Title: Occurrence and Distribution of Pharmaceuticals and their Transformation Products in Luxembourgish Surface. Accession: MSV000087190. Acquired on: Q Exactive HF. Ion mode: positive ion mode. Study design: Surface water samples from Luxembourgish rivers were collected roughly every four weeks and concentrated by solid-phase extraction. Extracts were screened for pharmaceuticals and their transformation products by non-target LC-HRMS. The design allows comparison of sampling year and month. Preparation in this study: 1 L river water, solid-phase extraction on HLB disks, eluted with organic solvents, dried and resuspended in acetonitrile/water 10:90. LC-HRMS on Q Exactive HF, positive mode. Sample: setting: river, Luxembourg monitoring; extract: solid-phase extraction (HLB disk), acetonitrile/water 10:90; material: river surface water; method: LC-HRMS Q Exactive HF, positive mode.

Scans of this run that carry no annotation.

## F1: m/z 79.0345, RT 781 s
63.9979 999
62.9901 34
62.0186 86
61.0108 342

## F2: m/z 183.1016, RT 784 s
183.1018 999
165.0915 459
155.1069 92
155.0856 119
155.0702 65
151.0394 150
137.0963 417
127.0158 65
125.0598 64
123.0805 282
123.0440 82
119.0857 84
109.1015 160
109.0649 90
105.0338 71
99.0442 154
98.9843 79
95.0857 201
95.0492 117
93.0700 80
81.0700 102
71.0492 67

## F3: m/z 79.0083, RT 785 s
63.9979 999
62.9901 35
62.0187 87
61.0108 344

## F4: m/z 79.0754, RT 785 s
63.9979 999
62.9901 33
62.0187 80
61.0108 337

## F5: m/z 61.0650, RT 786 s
61.0843 199
61.0650 999
61.0399 350
61.0109 224

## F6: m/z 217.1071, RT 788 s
217.1057 999
199.1122 26
199.0963 35
189.1278 23
189.0913 22
175.1120 23
175.0757 19
173.0811 133
171.1169 28
157.1015 29
155.0705 600
138.0676 17
129.0548 46
127.0755 27
111.0807 18
111.0443 139
101.0600 27
87.0442 23
85.0650 27
83.0857 31
83.0492 46
55.0545 26

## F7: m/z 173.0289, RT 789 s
173.0291 145
159.0133 999
156.9978 58
155.0705 49
154.9820 11
144.9977 99
141.0026 13
130.9820 87
129.0548 19
116.9663 51
111.0442 54
101.0599 20
83.0493 14

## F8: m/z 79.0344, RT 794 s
63.9979 999
62.9901 37
62.0187 87
61.0108 346

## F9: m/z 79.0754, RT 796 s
63.9978 999
62.9901 37
62.0186 86
61.0108 341

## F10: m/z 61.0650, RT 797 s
61.0844 167
61.0650 999
61.0399 334
61.0109 195

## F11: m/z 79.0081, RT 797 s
63.9979 999
62.9901 39
62.0186 85
61.0108 354

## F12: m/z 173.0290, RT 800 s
173.0290 134
159.0132 999
156.9977 58
155.0704 50
144.9976 97
141.0023 12
130.9820 89
129.0547 21
116.9663 51
111.0442 49
101.0599 23
83.0492 12

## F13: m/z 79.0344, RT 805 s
63.9979 999
62.9901 37
62.0186 83
61.0108 343

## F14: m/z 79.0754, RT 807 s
63.9979 999
62.9901 36
62.0187 81
61.0108 340

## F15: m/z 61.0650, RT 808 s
61.0844 147
61.0650 999
61.0399 309
61.0109 189

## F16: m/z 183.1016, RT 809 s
183.1019 999
168.0936 141
166.9853 82
165.0913 450
155.0856 270
151.0393 114
151.0213 109
137.0964 422
125.0601 82
123.1170 240
123.0806 462
123.0443 112
121.1015 113
119.0858 142
109.1015 210
105.0339 109
99.0442 296
95.0857 283
95.0495 116
93.0701 105
81.0701 84
71.0493 84

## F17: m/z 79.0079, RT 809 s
63.9979 999
62.9901 35
62.0187 86
61.0108 348

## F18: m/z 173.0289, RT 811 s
173.0291 143
159.0133 999
156.9978 60
155.0705 58
154.9820 11
145.1014 10
144.9977 97
141.0025 13
130.9820 96
129.0548 22
116.9663 54
111.0442 55
101.0599 23
83.0493 15

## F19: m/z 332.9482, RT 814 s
332.9486 811
315.1564 98
315.1197 30
301.1623 999
297.1491 48
287.1644 52
287.1280 43
273.1476 35
269.1536 52
269.1169 46
259.1334 41
255.1379 40
253.0970 157
251.1432 27
241.1224 32
227.1067 29
213.1272 28
210.0916 156
208.0756 27
173.0965 28
171.1170 28
161.0962 25

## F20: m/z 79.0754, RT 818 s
63.9979 999
62.9901 37
62.0187 86
61.0108 340

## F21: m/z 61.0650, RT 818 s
61.0844 137
61.0650 999
61.0399 316
61.0109 158

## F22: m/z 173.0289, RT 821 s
173.0291 148
159.0134 999
156.9978 58
155.0705 56
154.9822 12
145.1013 13
144.9977 97
141.0027 12
131.0857 11
130.9820 86
129.0548 19
116.9663 51
111.0442 55
101.0599 22
83.0492 13

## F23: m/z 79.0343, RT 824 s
63.9979 999
62.9901 36
62.0187 80
61.0108 344

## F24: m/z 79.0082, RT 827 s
63.9979 999
62.9901 34
62.0187 85
61.0108 344

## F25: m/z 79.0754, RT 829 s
63.9979 999
62.9901 37
62.0187 88
61.0109 339

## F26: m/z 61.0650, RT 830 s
61.0873 8
61.0650 999
61.0399 306
61.0109 155

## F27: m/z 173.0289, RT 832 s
173.0291 160
159.0134 999
156.9977 58
155.0705 59
154.9820 11
145.1013 16
144.9977 95
131.0858 13
130.9820 89
129.0548 20
116.9663 52
111.0442 61
101.0599 25
83.0492 14

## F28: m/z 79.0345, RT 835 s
63.9979 999
62.9901 35
62.0187 83
61.0108 342

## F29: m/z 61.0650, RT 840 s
61.0873 9
61.0650 999
61.0399 311
61.0109 142

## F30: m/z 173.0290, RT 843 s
173.0291 152
159.0134 999
156.9978 60
155.0705 64
154.9820 13
145.1014 18
144.9977 94
141.0027 12
131.0858 15
130.9821 89
129.0548 23
116.9663 49
111.0442 69
101.0599 27
83.0493 17
55.0545 11

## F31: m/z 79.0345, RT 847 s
63.9979 999
62.9901 37
62.0187 83
61.0108 344

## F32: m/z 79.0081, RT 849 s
63.9979 999
62.9901 37
62.0186 84
61.0108 337

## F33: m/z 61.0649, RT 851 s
61.0872 6
61.0650 999
61.0399 296
61.0109 120

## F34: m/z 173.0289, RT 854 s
173.0292 157
159.0134 999
156.9978 56
155.0705 67
154.9822 10
145.1013 23
144.9977 92
141.0026 13
131.0858 17
130.9821 93
129.0548 26
116.9664 51
111.0443 70
101.0599 28
83.0493 17
55.0545 11

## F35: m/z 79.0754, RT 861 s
63.9979 999
62.9901 38
62.0187 82
61.0109 348

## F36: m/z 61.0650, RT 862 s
61.0872 6
61.0650 999
61.0399 269
61.0109 129

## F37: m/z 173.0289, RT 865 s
173.0292 166
159.0134 999
156.9978 57
155.0705 69
154.9822 13
145.1013 25
144.9977 89
141.0026 12
131.0858 18
130.9821 87
129.0549 21
116.9664 52
111.0443 62
101.0599 27
83.0493 19
55.0545 10

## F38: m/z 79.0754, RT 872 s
63.9979 999
62.9901 36
62.0187 83
61.0109 336

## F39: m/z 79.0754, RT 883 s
63.9979 999
62.9901 36
62.0187 84
61.0108 345

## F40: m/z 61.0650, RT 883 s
61.0650 999
61.0399 240
61.0109 100

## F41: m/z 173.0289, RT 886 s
173.0291 172
159.0134 999
156.9977 56
155.0705 73
145.1014 31
144.9977 89
141.0024 11
131.0858 25
130.9820 87
129.0548 25
116.9663 53
111.0442 70
101.0599 32
83.0493 17
80.9451 11
55.0545 10

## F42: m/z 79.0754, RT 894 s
63.9979 999
62.9901 36
62.0187 87
61.0109 337

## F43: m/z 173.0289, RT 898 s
173.0291 167
159.0134 999
156.9978 51
155.0706 72
154.9820 13
145.1014 35
144.9977 92
141.0023 12
131.0857 31
130.9820 86
129.0548 25
117.0701 10
116.9663 45
111.0442 75
101.0599 30
83.0493 16
80.9451 10
55.0545 12

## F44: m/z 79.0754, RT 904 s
63.9979 999
62.9901 35
62.0187 83
61.0108 333

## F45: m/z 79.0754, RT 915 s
63.9979 999
62.9901 36
62.0187 83
61.0109 338

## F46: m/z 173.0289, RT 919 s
173.0291 185
159.0134 999
156.9977 63
155.0705 78
154.9819 12
145.1014 45
144.9977 101
131.0857 33
130.9820 97
129.0548 27
116.9663 47
111.0442 84
101.0599 32
83.0492 18
55.0546 13

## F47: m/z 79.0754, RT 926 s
63.9979 999
62.9901 37
62.0186 84
61.0108 351

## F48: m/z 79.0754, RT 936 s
63.9979 999
62.9901 34
62.0187 86
61.0109 344

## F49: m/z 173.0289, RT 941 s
173.0291 195
159.0134 999
156.9978 54
155.0705 82
154.9821 15
145.1013 48
145.0650 11
144.9977 94
131.0857 39
130.9820 88
129.0548 28
117.0701 13
116.9663 41
111.0442 75
101.0599 30
83.0493 20
74.0965 28
55.0546 12

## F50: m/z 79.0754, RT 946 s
63.9979 999
62.9901 38
62.0186 85
61.0108 344

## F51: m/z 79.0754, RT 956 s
63.9979 999
62.9901 35
62.0187 83
61.0108 342

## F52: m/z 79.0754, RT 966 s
63.9979 999
62.9901 35
62.0187 82
61.0109 341

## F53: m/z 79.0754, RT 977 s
63.9979 999
62.9901 37
62.0187 82
61.0109 339

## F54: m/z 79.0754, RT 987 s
63.9979 999
62.9901 36
62.0187 81
61.0109 343

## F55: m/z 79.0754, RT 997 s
63.9979 999
62.9901 34
62.0186 85
61.0108 340

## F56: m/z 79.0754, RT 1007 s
63.9979 999
62.9901 35
62.0187 84
61.0108 344

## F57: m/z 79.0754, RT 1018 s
63.9979 999
62.9901 38
62.0187 83
61.0108 342

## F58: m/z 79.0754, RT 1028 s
63.9979 999
62.9901 35
62.0187 84
61.0108 337

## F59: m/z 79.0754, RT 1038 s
63.9979 999
62.9901 37
62.0187 84
61.0108 349

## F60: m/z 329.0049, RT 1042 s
315.1612 29
311.2002 83
311.1633 76
297.1507 56
293.1910 25
293.1546 24
283.2062 34
283.1700 57
269.1902 37
269.1551 32
255.1752 25
251.1799 24
213.1286 24
205.1226 99
177.1277 52
176.9895 32
174.9922 75
159.1172 27
157.1014 22
98.9843 999
95.0858 33
83.0859 27

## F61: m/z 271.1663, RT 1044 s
271.1672 999
257.0328 11
256.1208 12
253.1952 15
253.1590 20
253.1228 20
243.1741 10
229.1588 12
229.1226 15
226.1227 14
225.1640 23
225.1280 19
211.1487 20
211.1120 11
199.1115 21
197.1326 11
183.1175 11
173.1325 9
159.1171 10
145.1013 10
119.0856 11
95.0857 10

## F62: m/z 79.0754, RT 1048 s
63.9979 999
62.9901 37
62.0186 84
61.0108 343

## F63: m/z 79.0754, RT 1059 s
63.9979 999
62.9901 35
62.0187 84
61.0108 352
